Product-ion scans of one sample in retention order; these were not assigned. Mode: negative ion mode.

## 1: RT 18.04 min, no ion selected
715.3000		65
722.8000		65
734.6000		65
737.8000		69
744.8000		65
751.2000		65
752.4000		65
753.8000		100
761.7000		65
774.7000		65
788.5000		65
800.5000		65
810.4000		65
811.6000		65
824.5000		65
847.6000		65
850.4000		66
883.7000		66
906.8000		66
909.6000		66

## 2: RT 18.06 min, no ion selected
707.0000		67
730.5000		67
749.5000		67
759.9000		66
779.0000		67
785.6000		66
800.6000		71
811.3000		66
838.1000		66
839.3000		67
862.4000		67
865.1000		66
868.8000		67
878.0000		67
884.4000		67
890.8000		66
894.7000		67
900.9000		67
902.7000		100
913.9000		67

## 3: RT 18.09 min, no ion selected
706.1000		96
712.6000		96
721.7000		96
728.2000		96
734.6000		97
787.5000		96
800.3000		96
807.9000		96
810.5000		96
818.0000		96
823.4000		96
837.4000		97
846.5000		96
859.5000		96
860.6000		96
863.3000		97
869.5000		96
872.8000		100
889.0000		97
892.9000		97

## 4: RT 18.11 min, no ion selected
710.7000		60
733.8000		60
749.3000		60
772.5000		60
782.7000		60
786.4000		60
788.2000		70
793.0000		60
802.0000		60
825.1000		60
831.5000		60
835.2000		60
838.0000		60
848.3000		60
861.1000		60
867.6000		60
881.6000		60
897.2000		60
900.7000		100
907.6000		60

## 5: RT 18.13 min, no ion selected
718.5000		67
721.1000		67
727.7000		67
731.6000		67
745.4000		67
767.8000		76
771.2000		67
775.0000		67
787.0000		67
790.8000		67
797.1000		67
803.8000		67
833.4000		67
837.1000		67
839.7000		67
852.5000		67
875.8000		67
876.9000		67
892.6000		100
896.4000		67

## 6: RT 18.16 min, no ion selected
716.8000		99
729.5000		99
746.4000		99
759.3000		100
769.3000		99
771.9000		100
776.0000		100
782.1000		99
789.0000		100
795.1000		99
818.6000		99
831.2000		100
835.1000		99
837.7000		100
861.9000		100
883.9000		99
890.4000		99
906.9000		99
913.3000		99
914.6000		100

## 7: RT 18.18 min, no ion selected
704.5000		58
727.5000		59
757.1000		58
761.1000		58
763.7000		58
786.7000		58
788.1000		71
789.4000		100
794.3000		58
817.4000		58
847.0000		58
856.0000		58
867.9000		58
869.0000		58
876.6000		58
882.0000		58
883.1000		58
898.5000		59
909.0000		59
911.5000		58

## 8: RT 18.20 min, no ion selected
713.8000		99
719.2000		100
729.6000		100
733.3000		100
735.8000		99
742.2000		99
746.3000		100
757.8000		99
805.2000		99
808.9000		100
818.0000		100
824.5000		99
830.8000		100
838.5000		99
847.5000		99
854.1000		99
890.1000		100
913.2000		99
914.3000		99
919.7000		100

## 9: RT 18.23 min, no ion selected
704.4000		100
710.8000		99
714.8000		100
727.7000		99
734.0000		99
763.6000		99
770.1000		100
773.9000		100
777.6000		99
780.3000		99
786.8000		100
799.7000		99
803.5000		100
807.2000		99
836.7000		99
858.7000		100
905.2000		99
911.5000		100
918.0000		100
919.0000		99

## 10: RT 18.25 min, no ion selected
729.6000		65
730.9000		64
732.0000		64
746.1000		64
748.7000		65
755.2000		64
761.6000		64
762.7000		64
768.2000		64
784.7000		65
788.6000		100
791.2000		65
801.3000		64
830.8000		64
842.9000		82
861.5000		65
889.9000		65
906.8000		64
909.5000		65
910.5000		65

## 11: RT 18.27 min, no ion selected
705.1000		99
718.1000		99
728.2000		99
740.1000		99
744.0000		99
750.2000		100
769.8000		99
779.9000		99
786.2000		99
803.2000		99
809.4000		99
829.0000		99
832.8000		99
835.4000		99
858.5000		99
864.9000		99
881.7000		99
895.7000		99
904.9000		99
908.6000		99

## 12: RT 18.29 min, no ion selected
702.3000		74
703.4000		74
715.2000		74
731.8000		74
767.9000		74
771.8000		74
789.4000		100
801.2000		74
807.5000		74
815.1000		74
821.6000		74
830.9000		74
837.0000		74
843.6000		74
873.1000		74
877.1000		74
880.7000		74
882.1000		74
910.3000		74
919.2000		74

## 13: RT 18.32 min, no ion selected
727.3000		58
746.5000		58
766.0000		57
773.6000		57
776.7000		100
786.5000		58
789.1000		57
795.7000		57
799.5000		57
803.3000		57
812.3000		58
825.3000		57
839.1000		57
845.7000		58
878.9000		57
891.9000		57
900.9000		57
902.0000		57
904.9000		57
908.5000		58

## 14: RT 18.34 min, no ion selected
725.7000		58
729.3000		57
738.5000		57
755.2000		58
768.2000		57
774.4000		58
780.8000		58
784.8000		58
788.5000		95
817.9000		58
834.5000		58
843.9000		58
847.6000		57
864.1000		58
877.1000		58
886.1000		58
889.9000		58
892.6000		58
900.8000		100
902.8000		58

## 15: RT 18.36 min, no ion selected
714.3000		99
740.2000		99
752.8000		99
759.4000		99
765.8000		98
782.5000		99
788.9000		99
792.6000		99
805.5000		99
809.4000		99
828.9000		99
832.6000		99
835.1000		98
858.5000		99
871.2000		100
877.6000		100
888.1000		99
891.8000		98
894.3000		99
917.6000		99

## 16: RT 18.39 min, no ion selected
708.7000		99
716.0000		99
721.4000		100
728.9000		99
754.9000		100
786.9000		100
788.1000		100
804.7000		100
810.2000		99
813.9000		100
817.8000		99
833.3000		100
839.7000		99
843.6000		100
856.4000		99
860.2000		99
862.8000		99
869.2000		99
886.0000		99
906.4000		99

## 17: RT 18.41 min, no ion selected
710.4000		61
722.0000		61
729.6000		61
743.8000		61
753.1000		68
769.6000		61
773.4000		61
782.5000		61
788.8000		61
792.7000		61
799.1000		61
811.9000		61
818.4000		61
827.5000		61
843.8000		100
854.5000		61
858.3000		61
891.6000		61
907.0000		62
917.5000		62

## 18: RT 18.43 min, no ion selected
701.6000		66
711.9000		66
724.7000		66
731.2000		66
745.2000		66
753.7000		100
760.8000		66
781.4000		66
817.4000		66
843.4000		66
856.0000		66
863.6000		66
872.9000		66
876.6000		67
879.2000		66
889.5000		66
898.6000		66
902.6000		66
906.2000		66
915.3000		66

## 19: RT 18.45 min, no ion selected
743.0000		73
755.8000		73
772.6000		72
788.7000		82
790.6000		100
802.2000		72
821.5000		72
831.9000		72
844.9000		72
848.5000		72
857.6000		73
861.5000		73
874.3000		72
880.7000		72
887.3000		72
891.1000		72
893.7000		72
894.7000		72
907.7000		72
916.9000		72

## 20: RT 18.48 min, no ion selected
707.9000		76
711.7000		76
724.5000		76
731.0000		76
732.1000		76
737.4000		76
754.5000		100
783.6000		76
790.1000		76
796.5000		76
799.3000		76
813.2000		76
817.0000		76
820.8000		76
826.1000		76
830.1000		77
833.7000		76
886.2000		76
902.9000		76
918.3000		76

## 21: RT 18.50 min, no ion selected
700.6000		76
716.1000		76
719.9000		76
722.6000		76
726.4000		76
745.7000		76
752.1000		76
758.6000		76
775.2000		76
785.6000		76
788.5000		100
789.4000		76
798.7000		76
811.4000		76
818.9000		76
834.4000		76
848.4000		76
861.4000		76
871.6000		76
894.7000		76

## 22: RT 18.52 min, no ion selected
701.0000		100
711.5000		100
715.3000		100
724.3000		99
730.8000		100
741.1000		100
753.9000		100
760.4000		99
766.8000		100
770.8000		99
783.7000		99
796.3000		100
829.8000		100
856.6000		100
885.2000		99
892.7000		100
895.3000		100
908.2000		100
914.7000		100
918.5000		100

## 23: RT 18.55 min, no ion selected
706.8000		60
722.4000		60
739.0000		60
754.7000		100
759.5000		59
762.0000		60
789.0000		60
835.3000		60
837.9000		60
848.2000		60
863.7000		60
870.3000		60
876.8000		60
877.8000		60
883.2000		60
887.0000		60
893.3000		60
897.1000		60
899.8000		60
916.5000		60

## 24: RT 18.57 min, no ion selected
707.4000		99
715.0000		99
727.8000		99
760.1000		99
776.7000		99
796.2000		99
797.3000		99
813.1000		100
816.7000		99
819.4000		99
823.1000		99
825.9000		100
832.3000		99
838.8000		100
855.4000		99
859.3000		100
872.2000		99
885.0000		99
895.1000		99
915.7000		99

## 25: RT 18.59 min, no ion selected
714.6000		98
715.7000		98
726.0000		98
728.6000		99
759.3000		99
775.9000		98
781.3000		98
785.2000		98
791.3000		98
797.9000		100
818.5000		98
821.0000		98
827.7000		98
840.5000		98
870.0000		98
877.5000		98
886.6000		98
893.0000		98
907.1000		98
916.2000		99

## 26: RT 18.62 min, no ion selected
708.4000		96
711.2000		96
717.4000		100
723.7000		96
730.3000		96
744.3000		96
753.4000		96
766.4000		96
774.0000		96
776.5000		96
789.5000		97
796.0000		96
796.9000		96
825.5000		96
833.1000		96
838.5000		96
872.0000		96
885.8000		96
905.2000		96
914.3000		96

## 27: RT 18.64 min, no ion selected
709.0000		90
715.4000		90
721.8000		90
728.3000		90
745.1000		90
753.3000		100
774.6000		90
781.1000		90
801.6000		90
814.6000		90
817.2000		90
818.3000		90
820.9000		90
853.3000		90
863.3000		90
869.8000		90
871.3000		97
892.9000		90
913.3000		90
915.9000		90

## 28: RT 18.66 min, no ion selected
702.4000		100
707.0000		99
720.0000		99
723.8000		99
730.1000		99
736.6000		99
743.0000		99
766.2000		100
773.7000		99
783.1000		99
786.7000		100
826.4000		99
829.3000		99
854.8000		99
878.0000		99
884.4000		99
885.5000		99
892.0000		99
908.7000		99
918.0000		99

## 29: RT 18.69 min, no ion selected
704.0000		99
711.6000		99
712.6000		99
721.7000		99
722.7000		99
729.2000		99
755.1000		100
774.3000		99
784.7000		100
788.4000		100
797.4000		99
833.4000		99
839.9000		99
843.7000		99
863.0000		99
864.1000		99
879.7000		99
892.5000		99
899.2000		99
915.9000		99

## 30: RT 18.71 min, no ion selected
701.1000		99
713.9000		98
727.0000		99
730.7000		98
739.9000		99
752.7000		98
756.7000		99
768.3000		100
775.8000		99
782.5000		99
786.3000		99
812.0000		99
818.4000		98
832.6000		98
841.8000		98
854.7000		99
858.5000		99
886.9000		98
891.8000		98
899.8000		98

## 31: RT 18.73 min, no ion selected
718.2000		87
724.5000		87
728.5000		87
732.5000		100
755.2000		87
778.4000		87
804.1000		87
807.9000		87
817.6000		92
830.0000		87
842.9000		87
846.8000		87
850.5000		87
859.8000		87
866.0000		87
889.4000		87
902.1000		87
906.2000		87
915.3000		87
919.1000		87

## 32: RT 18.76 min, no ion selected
713.0000		82
736.2000		82
759.7000		82
778.8000		82
785.4000		82
789.2000		82
805.9000		82
815.0000		82
818.9000		82
844.6000		82
851.1000		82
857.5000		82
863.9000		82
879.4000		99
882.1000		100
887.2000		82
891.2000		82
904.0000		82
910.4000		82
911.4000		82

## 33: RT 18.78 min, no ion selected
702.5000		100
728.4000		99
735.0000		99
737.5000		99
738.6000		100
741.1000		99
754.2000		99
767.0000		100
768.2000		99
781.2000		99
783.7000		100
796.7000		99
836.8000		100
849.8000		100
853.4000		99
859.9000		100
862.6000		99
879.4000		99
881.9000		99
906.2000		99

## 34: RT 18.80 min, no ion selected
704.0000		57
709.4000		58
713.2000		58
715.8000		58
726.2000		58
732.6000		57
752.0000		58
753.5000		100
762.4000		58
768.6000		58
775.2000		58
804.7000		57
805.8000		57
821.3000		58
844.5000		57
857.3000		58
867.8000		58
888.1000		58
901.1000		58
910.1000		58

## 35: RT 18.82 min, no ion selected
724.1000		99
748.2000		99
753.6000		99
761.2000		99
789.8000		99
793.7000		99
799.9000		99
812.9000		100
825.8000		100
852.7000		99
856.7000		99
859.1000		99
865.8000		99
878.5000		99
882.5000		99
895.1000		99
901.5000		99
905.4000		99
911.9000		99
915.6000		99

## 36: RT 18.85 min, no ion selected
710.0000		57
736.0000		57
739.7000		57
749.7000		57
752.2000		57
753.6000		100
784.8000		57
791.3000		57
797.7000		57
814.4000		57
824.8000		57
827.4000		57
841.4000		57
854.4000		57
867.3000		57
871.0000		57
880.1000		57
886.5000		57
900.7000		57
916.1000		57

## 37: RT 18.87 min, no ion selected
708.0000		69
727.2000		68
733.6000		68
740.1000		69
756.7000		69
760.6000		100
763.2000		68
769.7000		69
771.6000		69
786.3000		68
829.9000		68
845.4000		68
859.5000		68
868.5000		68
875.0000		68
881.5000		68
889.0000		68
898.3000		68
904.7000		68
911.1000		68

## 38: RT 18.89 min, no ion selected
706.0000		99
718.8000		99
721.4000		99
722.7000		99
764.9000		99
771.3000		99
785.4000		100
814.9000		100
824.0000		100
830.4000		100
831.5000		99
834.2000		99
840.8000		99
847.1000		100
853.4000		99
860.0000		99
876.6000		99
889.6000		100
896.1000		99
912.8000		100

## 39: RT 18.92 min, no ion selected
706.5000		69
711.3000		69
740.9000		68
749.8000		68
779.5000		68
787.2000		100
789.5000		99
800.2000		68
815.6000		69
826.0000		69
839.2000		73
851.7000		69
855.6000		69
858.3000		68
868.7000		69
876.0000		68
881.3000		69
887.8000		68
894.3000		69
917.5000		69

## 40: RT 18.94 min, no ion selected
702.1000		99
726.1000		99
739.1000		99
764.7000		99
771.1000		100
777.5000		99
781.5000		99
787.7000		99
800.7000		99
809.8000		99
822.7000		99
830.3000		99
843.2000		99
861.0000		100
873.8000		99
883.2000		99
889.5000		99
895.8000		99
913.6000		99
919.0000		99

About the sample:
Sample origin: Homo sapiens
Method: NL87 scan
Strain: hMEC FL2
Material: mammary epithelial stem-like cells
Dataset: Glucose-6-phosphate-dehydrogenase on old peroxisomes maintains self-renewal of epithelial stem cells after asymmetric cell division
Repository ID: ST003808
